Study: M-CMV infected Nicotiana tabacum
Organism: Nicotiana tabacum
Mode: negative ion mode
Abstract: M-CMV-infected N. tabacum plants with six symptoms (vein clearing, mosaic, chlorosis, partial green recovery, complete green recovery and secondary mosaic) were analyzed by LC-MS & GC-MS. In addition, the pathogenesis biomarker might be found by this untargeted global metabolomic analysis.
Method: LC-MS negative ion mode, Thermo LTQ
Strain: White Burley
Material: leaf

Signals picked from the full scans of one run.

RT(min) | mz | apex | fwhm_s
2.41 | 345.0 | 1.1e3 | 7
2.41 | 362.1 | 8.2e2 | 2
2.41 | 383.3 | 6.6e2 | 3
2.41 | 321.2 | 5.7e2 | 5
2.42 | 459.3 | 5.9e2 | 11
2.44 | 486.2 | 2.3e3 | 3
2.44 | 433.1 | 1.3e3 | 3
2.45 | 386.3 | 6.5e2 | 8
2.45 | 707.3 | 5.3e2 | 3
2.45 | 399.2 | 5.3e2 | 9
2.46 | 194.9 | 3.9e3 | 2
2.46 | 238.9 | 1.9e3 | 3
2.46 | 258.4 | 5.5e2 | 8
2.47 | 298.1 | 2.5e3 | 2
2.47 | 344.3 | 1.1e3 | 2
2.47 | 509.1 | 1.0e3 | 3
2.47 | 515.1 | 1.7e3 | 2
2.47 | 297.3 | 1.0e3 | 9
2.47 | 393.3 | 6.6e2 | 4
2.47 | 533.1 | 6.1e2 | 3
2.47 | 327.1 | 6.0e2 | 8
2.47 | 409.2 | 5.5e2 | 5
2.48 | 397.2 | 7.7e2 | 6
2.48 | 431.2 | 7.0e2 | 5
2.48 | 514.5 | 6.2e2 | 4
2.49 | 219.2 | 2.0e3 | 5
2.49 | 258.9 | 1.1e3 | 11
2.49 | 391.1 | 8.9e2 | 3
2.49 | 282.2 | 8.7e2 | 3
2.49 | 414.0 | 8.4e2 | 2
2.49 | 375.2 | 8.0e2 | 3
2.49 | 435.2 | 7.4e2 | 3
2.50 | 417.3 | 2.0e3 | 3
2.50 | 416.5 | 1.4e3 | 3
2.50 | 373.1 | 1.0e3 | 3
2.50 | 432.5 | 9.1e2 | 6
2.50 | 259.1 | 6.7e2 | 11
2.50 | 703.1 | 6.6e2 | 2
2.50 | 527.2 | 6.0e2 | 3
2.50 | 529.1 | 5.3e2 | 5
2.52 | 90.3 | 3.0e3 | 4
2.52 | 111.2 | 1.8e3 | 24
2.52 | 206.3 | 1.3e3 | 3
2.52 | 521.1 | 2.7e3 | 2
2.52 | 423.3 | 8.2e2 | 3
2.52 | 322.3 | 6.6e2 | 3
2.53 | 191.0 | 2.3e3 | 3
2.53 | 356.2 | 8.2e2 | 3
2.53 | 458.4 | 6.7e2 | 4
2.53 | 425.0 | 5.5e2 | 8
2.55 | 261.1 | 2.0e3 | 3
2.55 | 344.2 | 1.9e3 | 2
2.55 | 453.2 | 6.3e2 | 3
2.55 | 389.1 | 6.1e2 | 4
2.56 | 367.1 | 1.7e3 | 2
2.56 | 397.2 | 1.6e3 | 2
2.56 | 388.6 | 6.2e2 | 5
2.57 | 365.2 | 2.0e3 | 2
2.57 | 433.3 | 1.6e3 | 3
2.57 | 714.4 | 1.6e3 | 2
2.57 | 361.2 | 1.4e3 | 2
2.57 | 357.2 | 1.2e3 | 4
2.57 | 503.2 | 8.9e2 | 3
2.58 | 125.2 | 4.0e3 | 3
2.58 | 358.3 | 6.5e2 | 4
2.58 | 144.2 | 2.1e3 | 18
2.58 | 499.3 | 1.9e3 | 2
2.58 | 200.1 | 1.1e3 | 3
2.59 | 403.2 | 7.1e2 | 3
2.60 | 405.2 | 4.0e3 | 3
2.60 | 419.2 | 1.1e3 | 3
2.60 | 314.6 | 7.7e2 | 15
2.60 | 421.2 | 6.7e2 | 7
2.60 | 267.0 | 6.6e2 | 9
2.61 | 178.4 | 2.0e3 | 4
2.61 | 328.2 | 5.6e2 | 22
2.62 | 214.2 | 2.8e3 | 2
2.62 | 250.9 | 1.6e3 | 21
2.62 | 215.1 | 1.4e3 | 3
2.62 | 553.1 | 7.9e2 | 2
2.62 | 275.9 | 7.9e2 | 2
2.62 | 319.6 | 7.3e2 | 7
2.62 | 265.1 | 5.9e2 | 6
2.63 | 429.2 | 9.0e2 | 4
2.63 | 464.2 | 5.4e2 | 6
2.63 | 371.1 | 4.5e3 | 2
2.63 | 342.1 | 3.4e3 | 2
2.63 | 351.1 | 1.9e3 | 2
2.63 | 257.2 | 1.4e3 | 2
2.63 | 299.2 | 8.6e2 | 3
2.64 | 682.4 | 5.3e2 | 2
2.65 | 354.7 | 2.3e3 | 4
2.65 | 311.1 | 1.8e3 | 3
2.65 | 435.3 | 1.1e3 | 5
2.65 | 523.3 | 9.9e2 | 3
2.65 | 463.3 | 9.9e2 | 2
2.65 | 301.1 | 9.3e2 | 5
2.65 | 335.1 | 6.8e2 | 5
2.66 | 335.3 | 6.8e2 | 4
2.66 | 609.4 | 5.7e2 | 5
2.66 | 325.0 | 5.3e2 | 4
2.67 | 590.3 | 8.6e2 | 3
2.67 | 258.2 | 6.4e2 | 9
2.68 | 365.2 | 3.1e3 | 2
2.68 | 467.2 | 3.1e3 | 2
2.68 | 96.1 | 1.1e3 | 5
2.69 | 127.0 | 3.8e3 | 21
2.69 | 275.2 | 1.1e3 | 3
2.69 | 417.2 | 1.0e3 | 2
2.69 | 324.2 | 9.9e2 | 4
2.69 | 372.5 | 6.3e2 | 4
2.69 | 359.2 | 6.0e2 | 15
2.69 | 465.3 | 1.6e3 | 2
2.69 | 431.3 | 1.5e3 | 3
2.69 | 437.1 | 1.2e3 | 2
2.69 | 407.2 | 1.1e3 | 3
2.69 | 855.5 | 6.2e2 | 3
2.70 | 235.1 | 3.1e3 | 3
2.70 | 619.1 | 1.0e3 | 3
2.70 | 421.3 | 8.4e2 | 3
2.70 | 555.3 | 5.4e2 | 4
2.71 | 305.0 | 2.3e3 | 2
2.71 | 415.2 | 1.5e3 | 3
2.71 | 458.4 | 7.4e2 | 5
2.71 | 475.2 | 6.5e2 | 3
2.71 | 368.2 | 6.5e2 | 5
2.72 | 271.1 | 1.9e3 | 2
2.72 | 160.2 | 8.2e2 | 39
2.72 | 460.6 | 6.6e2 | 2
2.73 | 481.2 | 1.9e3 | 7
2.73 | 345.2 | 1.4e3 | 4
2.73 | 315.0 | 8.0e2 | 9
2.74 | 236.3 | 1.9e3 | 4
2.74 | 417.3 | 1.4e3 | 2
2.74 | 316.3 | 7.9e2 | 4
2.74 | 367.2 | 2.9e3 | 3
2.74 | 389.2 | 1.9e3 | 3
2.75 | 243.1 | 1.6e3 | 3
2.75 | 350.2 | 1.4e3 | 2
2.75 | 517.3 | 7.7e2 | 3
2.75 | 402.9 | 7.5e2 | 8
2.75 | 352.3 | 5.7e2 | 4
2.75 | 280.4 | 5.5e2 | 12
2.76 | 146.0 | 5.0e3 | 44
2.76 | 351.2 | 1.2e3 | 3
2.76 | 535.4 | 6.8e2 | 3
2.76 | 292.3 | 5.5e2 | 3
2.76 | 586.5 | 5.5e2 | 5
2.77 | 347.1 | 1.4e3 | 2
2.77 | 317.9 | 8.2e2 | 3
2.77 | 521.3 | 6.6e2 | 5
2.77 | 428.3 | 6.4e2 | 5
2.77 | 291.2 | 5.8e2 | 4
2.77 | 486.4 | 5.4e2 | 4
2.78 | 494.3 | 1.7e3 | 3
2.78 | 449.2 | 1.5e3 | 4
2.78 | 224.1 | 1.1e3 | 5
2.78 | 303.2 | 9.2e2 | 3
2.78 | 533.4 | 6.7e2 | 3
2.78 | 400.8 | 5.8e2 | 4
2.79 | 510.4 | 6.6e2 | 3
2.79 | 395.1 | 2.5e3 | 2
2.79 | 549.2 | 2.0e3 | 3
2.79 | 388.3 | 1.3e3 | 3
2.79 | 387.2 | 1.0e3 | 3
2.79 | 441.1 | 1.0e3 | 2
2.79 | 462.4 | 5.8e2 | 3
2.79 | 548.5 | 5.6e2 | 4
2.81 | 697.1 | 5.1e3 | 2
2.81 | 370.3 | 1.0e3 | 4
2.82 | 329.1 | 2.4e3 | 3
2.82 | 515.0 | 7.9e2 | 3
2.82 | 266.4 | 6.0e2 | 12
2.83 | 203.0 | 3.8e3 | 4
2.83 | 132.1 | 1.8e3 | 54
2.83 | 425.2 | 1.0e3 | 6
2.83 | 108.1 | 6.2e2 | 10
2.84 | 453.3 | 2.3e3 | 4
2.84 | 265.0 | 7.9e2 | 4
2.84 | 394.3 | 6.8e2 | 6
2.84 | 369.2 | 6.4e2 | 6
2.84 | 639.3 | 6.2e2 | 3
2.84 | 426.2 | 5.6e2 | 2
2.85 | 389.2 | 2.3e3 | 2
2.85 | 507.2 | 1.5e3 | 2
2.85 | 236.5 | 1.2e3 | 3
2.85 | 319.6 | 6.2e2 | 6
2.85 | 395.0 | 2.0e3 | 3
2.85 | 247.1 | 1.3e3 | 3
2.85 | 248.2 | 6.0e2 | 4
2.86 | 807.3 | 3.6e3 | 2
2.86 | 435.2 | 2.7e3 | 3
2.86 | 263.1 | 2.4e3 | 3
2.86 | 303.2 | 1.8e3 | 2
2.86 | 479.3 | 1.4e3 | 3
2.86 | 472.4 | 1.3e3 | 2
2.86 | 473.2 | 1.2e3 | 3
2.86 | 313.2 | 9.1e2 | 6
2.86 | 434.6 | 8.0e2 | 4
2.86 | 391.3 | 7.0e2 | 6
2.86 | 460.1 | 6.2e2 | 3
2.87 | 373.3 | 1.7e3 | 3
2.87 | 273.1 | 9.9e2 | 3
2.87 | 314.3 | 6.4e2 | 8
2.87 | 514.3 | 6.2e2 | 2
2.87 | 670.1 | 5.3e2 | 4
2.88 | 206.9 | 1.9e3 | 19
2.88 | 412.4 | 8.3e2 | 4
2.88 | 515.5 | 6.7e2 | 3
2.89 | 413.0 | 1.4e3 | 4
2.89 | 405.3 | 8.4e2 | 3
2.89 | 430.4 | 5.9e2 | 7
2.89 | 470.5 | 5.4e2 | 4
2.90 | 229.0 | 1.5e3 | 7
2.90 | 431.2 | 1.4e3 | 3
2.90 | 299.2 | 1.2e3 | 3
2.90 | 372.4 | 7.6e2 | 6
2.90 | 333.2 | 1.4e3 | 3
2.90 | 300.2 | 7.9e2 | 6
2.90 | 466.3 | 7.4e2 | 4
2.90 | 335.3 | 6.5e2 | 5
2.90 | 427.0 | 5.3e2 | 3
2.91 | 329.3 | 1.4e3 | 4
2.91 | 462.3 | 1.1e3 | 3
2.91 | 463.3 | 6.2e2 | 4
2.91 | 647.3 | 5.5e2 | 3
2.92 | 379.3 | 3.5e3 | 2
2.92 | 578.2 | 2.5e3 | 2
2.92 | 415.3 | 2.2e3 | 2
2.92 | 243.2 | 2.1e3 | 3
2.92 | 305.3 | 1.5e3 | 3
2.92 | 383.3 | 1.1e3 | 4
2.92 | 597.7 | 1.0e3 | 2
2.92 | 716.4 | 9.7e2 | 2
2.92 | 493.3 | 9.3e2 | 2
2.92 | 503.4 | 8.0e2 | 3
2.93 | 284.2 | 3.8e3 | 3
2.93 | 363.2 | 3.4e3 | 2
2.93 | 175.3 | 2.7e3 | 3
2.93 | 640.2 | 2.4e3 | 3
2.93 | 235.3 | 2.2e3 | 2
2.93 | 451.0 | 1.7e3 | 4
2.93 | 843.3 | 1.6e3 | 3
2.93 | 497.1 | 1.5e3 | 3
2.93 | 859.1 | 1.3e3 | 2
2.93 | 330.1 | 9.4e2 | 3
2.93 | 296.2 | 8.9e2 | 4
2.93 | 585.5 | 8.5e2 | 4
2.93 | 577.5 | 8.1e2 | 2
2.93 | 446.2 | 7.6e2 | 6
2.93 | 360.3 | 7.2e2 | 2
2.93 | 344.3 | 5.7e2 | 4
2.93 | 507.2 | 5.5e2 | 2
2.93 | 674.3 | 5.4e2 | 6
2.93 | 437.1 | 5.2e3 | 2
2.93 | 236.0 | 4.7e3 | 2
2.93 | 245.1 | 4.6e3 | 2
2.93 | 638.2 | 3.3e3 | 2
2.93 | 841.1 | 3.1e3 | 2
2.93 | 246.0 | 3.0e3 | 4
2.93 | 467.3 | 2.7e3 | 3
2.93 | 439.1 | 2.7e3 | 2
2.93 | 536.1 | 2.3e3 | 2
2.93 | 857.0 | 2.3e3 | 3
2.93 | 216.2 | 1.9e3 | 3
2.93 | 839.1 | 1.8e3 | 2
2.93 | 447.3 | 1.8e3 | 3
2.93 | 840.3 | 1.6e3 | 2
2.93 | 297.2 | 1.5e3 | 6
2.93 | 464.2 | 1.5e3 | 4
2.93 | 384.1 | 1.2e3 | 4
2.93 | 181.2 | 1.2e3 | 6
2.93 | 644.1 | 1.1e3 | 3
2.93 | 453.0 | 1.1e3 | 4
2.93 | 451.3 | 9.7e2 | 4
2.93 | 359.5 | 7.9e2 | 5
2.93 | 509.3 | 7.4e2 | 2
2.93 | 307.4 | 7.3e2 | 3
2.93 | 569.5 | 7.1e2 | 2
2.93 | 533.2 | 6.9e2 | 4
2.93 | 607.5 | 6.7e2 | 3
2.93 | 849.2 | 5.9e2 | 2
2.93 | 461.5 | 5.9e2 | 3
2.93 | 984.9 | 5.8e2 | 3
2.93 | 693.3 | 5.3e2 | 4
2.93 | 522.4 | 5.3e2 | 8
2.94 | 245.9 | 4.5e3 | 4
2.94 | 286.2 | 3.5e3 | 2
2.94 | 261.1 | 3.4e3 | 3
2.94 | 385.2 | 2.9e3 | 3
2.94 | 378.2 | 2.3e3 | 3
2.94 | 471.1 | 2.0e3 | 3
2.94 | 407.3 | 1.9e3 | 2
2.94 | 484.6 | 1.6e3 | 3
2.94 | 259.8 | 1.6e3 | 1
2.94 | 455.1 | 1.5e3 | 2
2.94 | 453.2 | 1.4e3 | 3
2.94 | 272.1 | 1.2e3 | 4
2.94 | 465.2 | 1.2e3 | 2
2.94 | 263.1 | 1.2e3 | 2
2.94 | 343.4 | 1.1e3 | 4
2.94 | 359.1 | 1.0e3 | 5
2.94 | 538.1 | 9.8e2 | 4
2.94 | 322.1 | 9.4e2 | 3
2.94 | 454.1 | 9.3e2 | 1
2.94 | 498.3 | 9.1e2 | 3
2.94 | 298.0 | 8.5e2 | 4
2.94 | 540.2 | 8.3e2 | 3
2.94 | 491.3 | 7.9e2 | 3
2.94 | 542.2 | 7.7e2 | 3
2.94 | 312.3 | 7.3e2 | 3
2.94 | 544.3 | 6.9e2 | 6
2.94 | 871.1 | 5.5e2 | 3
2.94 | 583.5 | 5.4e2 | 2
2.94 | 658.7 | 5.2e2 | 4
2.95 | 485.2 | 2.3e3 | 3
2.95 | 347.3 | 1.7e3 | 3
2.95 | 479.0 | 8.3e2 | 4
2.95 | 709.4 | 8.2e2 | 2
2.95 | 887.5 | 7.8e2 | 3
2.95 | 658.1 | 7.3e2 | 3
2.95 | 361.2 | 7.1e2 | 7
2.95 | 543.3 | 6.9e2 | 5
2.95 | 860.1 | 5.9e2 | 3
2.95 | 853.6 | 5.3e2 | 5
2.96 | 642.4 | 7.2e2 | 2
2.96 | 258.2 | 7.0e2 | 5
2.96 | 538.5 | 5.9e2 | 6
2.97 | 235.1 | 7.4e2 | 13
2.97 | 837.5 | 6.8e2 | 3
2.97 | 414.3 | 3.2e3 | 2
2.97 | 593.3 | 2.9e3 | 2
2.97 | 391.2 | 8.1e2 | 2
2.97 | 427.2 | 7.6e2 | 3
2.97 | 521.3 | 7.1e2 | 3
2.97 | 316.3 | 6.9e2 | 7
2.97 | 614.1 | 6.4e2 | 5
2.97 | 749.3 | 5.9e2 | 3
2.98 | 519.0 | 1.3e3 | 4
2.98 | 222.2 | 7.3e2 | 6
2.98 | 448.8 | 6.8e2 | 4
2.99 | 293.2 | 1.7e3 | 2
2.99 | 725.3 | 5.5e2 | 4
3.00 | 331.3 | 2.5e3 | 4
3.00 | 366.3 | 1.1e3 | 3
3.00 | 367.2 | 5.9e2 | 3
3.01 | 250.2 | 1.8e3 | 6
3.01 | 449.2 | 1.3e3 | 6
3.01 | 332.2 | 1.1e3 | 3
3.01 | 178.2 | 8.3e2 | 12
3.01 | 356.6 | 6.2e2 | 2
3.01 | 224.1 | 5.9e2 | 5
3.01 | 352.2 | 5.4e2 | 3
3.02 | 330.6 | 1.4e3 | 3
3.02 | 411.3 | 8.6e2 | 4
3.02 | 887.4 | 6.3e2 | 2
3.02 | 408.1 | 6.1e2 | 3
3.02 | 716.2 | 4.3e3 | 2
3.02 | 259.1 | 7.2e2 | 3
3.02 | 267.1 | 6.2e2 | 7
3.02 | 438.7 | 5.3e2 | 3
3.03 | 341.0 | 1.8e3 | 2
3.03 | 477.2 | 1.7e3 | 3
3.03 | 148.3 | 1.4e3 | 8
3.03 | 205.1 | 1.1e3 | 6
3.03 | 413.2 | 9.2e2 | 8
3.03 | 438.1 | 5.7e2 | 3
3.04 | 215.1 | 4.6e3 | 2
3.04 | 188.9 | 4.6e3 | 2
3.04 | 357.2 | 3.5e3 | 3
3.04 | 191.0 | 2.7e3 | 3
3.04 | 193.0 | 1.8e3 | 12
3.04 | 190.2 | 1.3e3 | 3
3.04 | 397.1 | 1.0e3 | 2
3.04 | 420.1 | 1.0e3 | 2
3.04 | 375.2 | 8.1e2 | 4
3.05 | 370.3 | 7.9e2 | 2
3.05 | 372.2 | 6.2e2 | 4
3.06 | 403.3 | 3.5e3 | 4
3.06 | 410.2 | 8.3e2 | 3
3.06 | 836.5 | 7.2e2 | 3
3.06 | 325.1 | 6.2e2 | 8
3.06 | 392.4 | 5.9e2 | 4
3.06 | 368.4 | 5.7e2 | 6
3.06 | 579.7 | 5.3e2 | 3
3.07 | 221.0 | 1.2e3 | 9
3.07 | 487.2 | 6.3e2 | 4
3.07 | 272.2 | 6.1e2 | 8
3.07 | 478.2 | 5.6e2 | 6
3.07 | 350.2 | 4.2e3 | 3
3.07 | 485.3 | 2.4e3 | 3
3.07 | 237.0 | 2.1e3 | 3
3.07 | 684.2 | 1.2e3 | 3
3.07 | 551.3 | 9.2e2 | 4
3.07 | 317.5 | 9.1e2 | 3
3.07 | 273.1 | 6.9e2 | 14
3.07 | 670.3 | 6.2e2 | 6
3.07 | 360.4 | 5.8e2 | 7
3.08 | 708.3 | 1.1e3 | 4
3.08 | 263.1 | 8.0e2 | 4
